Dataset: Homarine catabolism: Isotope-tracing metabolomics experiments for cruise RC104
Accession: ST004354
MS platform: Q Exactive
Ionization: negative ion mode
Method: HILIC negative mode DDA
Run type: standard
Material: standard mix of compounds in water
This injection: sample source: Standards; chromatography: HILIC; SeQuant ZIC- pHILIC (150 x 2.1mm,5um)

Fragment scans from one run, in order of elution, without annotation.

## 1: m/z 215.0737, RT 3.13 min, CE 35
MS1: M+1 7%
64.969 1
65.957 12
66.965 21
92.049 3
93.053 3
127.904 1
138.039 3
139.042 1
142.996 4
144.000 4
144.008 4
147.100 7
149.116 13
158.007 1
159.011 2
171.020 1
172.003 1
215.074 100

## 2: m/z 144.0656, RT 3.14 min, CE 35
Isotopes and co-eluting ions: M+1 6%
74.024 100
100.076 10
144.066 12

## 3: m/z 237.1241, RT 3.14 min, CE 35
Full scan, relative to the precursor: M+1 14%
123.011 1
150.128 1
159.924 1
193.134 6
237.124 100

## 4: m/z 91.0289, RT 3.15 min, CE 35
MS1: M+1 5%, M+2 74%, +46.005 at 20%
50.002 22
59.013 5
59.966 18
64.018 5
74.990 100
75.961 16
80.972 3
91.029 93

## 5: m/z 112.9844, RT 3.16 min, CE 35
60.944 2
68.995 100
112.985 3

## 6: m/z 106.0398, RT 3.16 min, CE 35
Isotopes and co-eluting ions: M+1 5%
64.018 12
65.013 15
79.029 1
106.040 100

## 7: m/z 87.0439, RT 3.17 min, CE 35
51.864 2
60.284 2
65.090 2
69.737 2
70.556 2
71.081 2
71.192 2
74.178 2
87.044 100

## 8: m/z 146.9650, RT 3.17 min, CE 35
55.909 2
61.987 100
91.029 2
119.024 4
124.027 3
133.038 12
141.011 2

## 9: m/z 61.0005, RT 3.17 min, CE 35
60.992 100

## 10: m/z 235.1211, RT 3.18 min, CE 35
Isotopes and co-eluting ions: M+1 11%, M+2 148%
148.052 1
149.096 1
177.091 33
190.099 3
203.071 1
207.139 3
216.103 2
217.087 4
217.099 1
217.110 4
218.095 13
220.098 5
220.147 2
235.121 100

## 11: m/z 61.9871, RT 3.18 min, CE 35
60.992 1
61.987 100
61.995 38

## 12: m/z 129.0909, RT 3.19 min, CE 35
59.073 11
70.948 11
70.992 12
74.024 15
129.091 100

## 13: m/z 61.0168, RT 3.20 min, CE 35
60.992 100

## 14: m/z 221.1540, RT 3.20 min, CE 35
56.995 1
121.029 1
123.011 1
127.076 1
134.036 1
139.950 1
164.083 1
207.139 1
221.155 100

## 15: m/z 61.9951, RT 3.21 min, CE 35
60.992 1
61.987 100
61.995 38

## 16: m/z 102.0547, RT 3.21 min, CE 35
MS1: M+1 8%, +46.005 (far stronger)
61.987 20
73.028 66
100.097 4
102.055 100

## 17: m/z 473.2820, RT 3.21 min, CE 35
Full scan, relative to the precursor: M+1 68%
68.045 1
205.159 6
363.964 1
364.424 1
417.378 1
457.217 1
457.252 5
473.283 100

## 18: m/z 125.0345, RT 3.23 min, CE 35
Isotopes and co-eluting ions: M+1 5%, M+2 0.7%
60.989 2
68.962 2
81.952 9
125.035 100

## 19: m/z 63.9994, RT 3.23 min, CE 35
51.909 3
58.412 3
63.999 100

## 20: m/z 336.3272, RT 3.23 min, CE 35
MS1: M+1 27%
58.029 5
71.041 2
74.075 2
99.979 2
110.014 1
125.035 3
154.988 1
219.176 4
219.188 3
262.972 2
317.892 2
318.889 3
336.328 100

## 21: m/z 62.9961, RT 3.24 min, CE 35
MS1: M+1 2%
60.992 1
62.996 100

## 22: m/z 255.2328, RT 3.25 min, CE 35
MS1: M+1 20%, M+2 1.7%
255.233 100

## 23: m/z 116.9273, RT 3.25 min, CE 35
73.028 2
99.925 20
116.927 100

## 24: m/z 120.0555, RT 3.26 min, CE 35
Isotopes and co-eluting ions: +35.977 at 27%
56.938 3
57.007 3
60.938 3
61.987 8
65.997 4
67.886 4
76.028 3
79.956 5
106.968 4
109.055 3
120.056 100

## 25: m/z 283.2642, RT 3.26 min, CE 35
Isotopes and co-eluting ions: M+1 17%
283.264 100

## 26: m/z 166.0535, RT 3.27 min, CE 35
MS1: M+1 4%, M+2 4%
79.956 47
80.964 4
166.054 100

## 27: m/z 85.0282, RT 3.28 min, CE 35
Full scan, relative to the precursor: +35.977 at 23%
51.952 7
71.102 9
85.028 100

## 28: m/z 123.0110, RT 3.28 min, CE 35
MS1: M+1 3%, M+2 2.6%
79.956 89
81.045 2
123.011 100

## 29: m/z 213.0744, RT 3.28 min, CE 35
63.961 9
64.969 20
65.969 1
66.965 1
92.049 3
93.053 3
136.043 2
137.047 1
141.001 3
142.004 5
146.097 1
147.100 7
148.112 2
149.116 11
156.012 1
157.015 2
213.078 100

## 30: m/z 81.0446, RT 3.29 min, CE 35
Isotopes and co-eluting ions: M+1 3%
64.018 6
65.013 18
81.045 100

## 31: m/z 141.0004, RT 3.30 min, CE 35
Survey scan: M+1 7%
63.961 34
65.079 6
74.993 100
136.006 5
141.001 28

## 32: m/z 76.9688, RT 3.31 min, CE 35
59.966 3
59.984 2
76.969 100

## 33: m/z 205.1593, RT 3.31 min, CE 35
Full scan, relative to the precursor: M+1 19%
56.995 3
59.984 1
79.956 1
166.054 4
189.128 1
205.159 100

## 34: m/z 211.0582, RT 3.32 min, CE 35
61.987 12
63.961 52
64.969 100
91.980 2
92.049 30
93.033 4
134.027 4
136.043 23
141.001 40
146.097 41
148.112 60
156.012 19

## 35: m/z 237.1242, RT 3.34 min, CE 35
116.961 1
117.843 1
141.874 1
145.961 1
148.062 2
150.128 1
159.874 1
193.134 6
196.228 1
237.124 100

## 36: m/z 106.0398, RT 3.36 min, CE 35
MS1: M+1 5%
64.018 12
65.013 14
79.029 1
106.040 100

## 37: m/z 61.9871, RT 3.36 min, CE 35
60.992 1
61.987 100
61.995 39

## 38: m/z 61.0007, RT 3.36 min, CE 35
60.992 100

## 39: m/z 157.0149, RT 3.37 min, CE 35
65.013 2
74.993 7
78.972 7
79.980 7
87.055 1
90.970 24
92.049 13
93.053 59
93.959 1
113.096 2
115.029 2
130.040 9
134.972 3
157.015 100

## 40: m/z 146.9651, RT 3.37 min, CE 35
57.975 3
61.987 100
74.048 2
88.102 2
92.024 3
119.024 5
123.018 2
124.027 4
133.038 88

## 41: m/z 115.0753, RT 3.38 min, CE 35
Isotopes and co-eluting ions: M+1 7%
71.013 5
71.049 11
73.039 4
77.075 4
97.930 12
115.075 100

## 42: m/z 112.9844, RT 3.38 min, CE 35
68.995 100
70.099 2
92.124 2
96.078 2
112.985 4

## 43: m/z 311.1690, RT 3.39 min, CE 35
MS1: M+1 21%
56.995 2
59.001 1
67.930 1
74.032 1
74.077 1
166.054 3
183.012 17
184.020 2
188.939 5
197.027 1
204.913 2
206.950 1
216.010 2
311.169 100

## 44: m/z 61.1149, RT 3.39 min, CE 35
60.992 100

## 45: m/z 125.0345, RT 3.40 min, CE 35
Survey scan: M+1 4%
51.929 1
81.952 4
110.146 2
125.035 100

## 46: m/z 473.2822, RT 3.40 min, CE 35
59.902 1
165.821 1
169.052 1
205.159 7
457.252 4
473.283 100

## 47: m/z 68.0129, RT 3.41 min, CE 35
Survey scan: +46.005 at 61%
50.002 41
52.123 2
64.957 1
65.216 2
65.997 3
66.014 1
68.013 100

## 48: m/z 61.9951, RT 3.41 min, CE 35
60.992 1
61.987 100
61.995 39

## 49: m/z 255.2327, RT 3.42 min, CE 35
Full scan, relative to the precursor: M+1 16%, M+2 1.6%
219.179 1
255.233 100

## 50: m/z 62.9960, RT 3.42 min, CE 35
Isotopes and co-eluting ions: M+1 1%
62.996 100

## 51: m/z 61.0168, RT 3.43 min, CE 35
60.992 100

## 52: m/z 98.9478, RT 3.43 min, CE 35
76.042 1
82.953 2
96.976 1
98.948 100

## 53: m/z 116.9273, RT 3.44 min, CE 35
73.028 2
99.925 21
116.927 100

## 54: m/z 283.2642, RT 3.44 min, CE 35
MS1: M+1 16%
283.264 100

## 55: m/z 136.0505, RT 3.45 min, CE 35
63.961 41
64.969 61
65.997 75
79.956 100
136.051 40

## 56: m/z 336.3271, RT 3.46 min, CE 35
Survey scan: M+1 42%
57.996 2
58.029 6
98.101 2
124.828 2
168.028 2
274.882 3
307.674 2
317.891 2
318.887 2
336.328 100

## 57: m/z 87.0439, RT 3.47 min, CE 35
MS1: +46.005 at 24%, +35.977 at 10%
70.985 2
71.076 2
84.911 2
87.044 100

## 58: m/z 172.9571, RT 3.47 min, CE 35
76.969 2
90.970 2
132.056 4
154.947 100
172.957 28

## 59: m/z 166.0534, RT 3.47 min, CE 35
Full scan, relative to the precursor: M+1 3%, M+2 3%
79.956 49
80.964 4
166.054 100

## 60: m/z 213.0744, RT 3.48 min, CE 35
63.961 9
64.969 20
65.968 1
66.965 1
92.049 3
93.053 3
94.037 1
136.043 3
137.046 2
141.001 4
142.004 5
146.097 1
147.100 8
148.112 2
149.116 12
156.012 1
157.015 2
213.078 100

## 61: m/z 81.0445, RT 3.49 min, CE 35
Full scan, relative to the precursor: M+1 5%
64.018 5
65.013 20
81.045 100

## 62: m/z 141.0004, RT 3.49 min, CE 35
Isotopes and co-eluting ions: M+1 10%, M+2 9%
60.080 4
63.961 23
65.962 4
69.052 5
74.993 100
80.964 4
93.033 6
114.008 5
141.001 28

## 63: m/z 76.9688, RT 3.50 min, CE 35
59.966 3
59.984 3
76.969 100

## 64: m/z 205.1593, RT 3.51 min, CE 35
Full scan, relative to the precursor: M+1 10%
56.995 3
59.984 1
166.054 4
189.128 1
205.159 100

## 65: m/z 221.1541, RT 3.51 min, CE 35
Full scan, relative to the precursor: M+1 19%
127.075 1
142.892 1
164.084 1
205.123 1
207.139 2
221.154 100

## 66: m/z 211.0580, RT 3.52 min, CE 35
61.987 20
63.961 51
64.969 100
79.956 2
91.980 2
92.049 30
93.033 3
134.027 4
136.043 22
141.001 42
146.097 36
148.112 64
156.012 20

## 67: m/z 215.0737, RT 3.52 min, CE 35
61.987 2
65.957 9
66.965 21
80.981 1
92.049 2
93.053 4
114.935 1
138.039 3
139.041 1
142.996 3
144.000 5
144.008 3
147.100 9
149.116 14
158.007 1
159.011 2
172.003 1
215.074 100

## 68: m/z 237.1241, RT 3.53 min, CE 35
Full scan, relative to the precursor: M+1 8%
61.987 1
63.095 1
68.074 1
74.097 1
81.943 1
106.969 1
148.062 2
150.128 1
165.006 1
179.107 1
193.134 6
222.912 1
222.922 1
237.124 100

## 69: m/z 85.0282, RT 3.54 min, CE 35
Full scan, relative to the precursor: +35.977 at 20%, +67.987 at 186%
71.046 7
74.058 5
74.075 5
74.087 7
85.028 100

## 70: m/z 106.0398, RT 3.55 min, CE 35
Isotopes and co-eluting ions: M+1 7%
64.018 11
65.013 14
77.898 1
79.029 1
94.953 1
106.040 100

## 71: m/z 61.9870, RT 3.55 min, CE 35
60.992 1
61.987 100
61.995 41

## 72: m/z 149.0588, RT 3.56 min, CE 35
92.024 2
93.027 4
133.038 19
134.035 33
134.042 100
147.050 8
149.059 96

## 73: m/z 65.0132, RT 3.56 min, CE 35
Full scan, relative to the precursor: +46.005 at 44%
51.277 1
60.138 1
65.013 100

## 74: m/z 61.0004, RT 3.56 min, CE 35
60.992 100
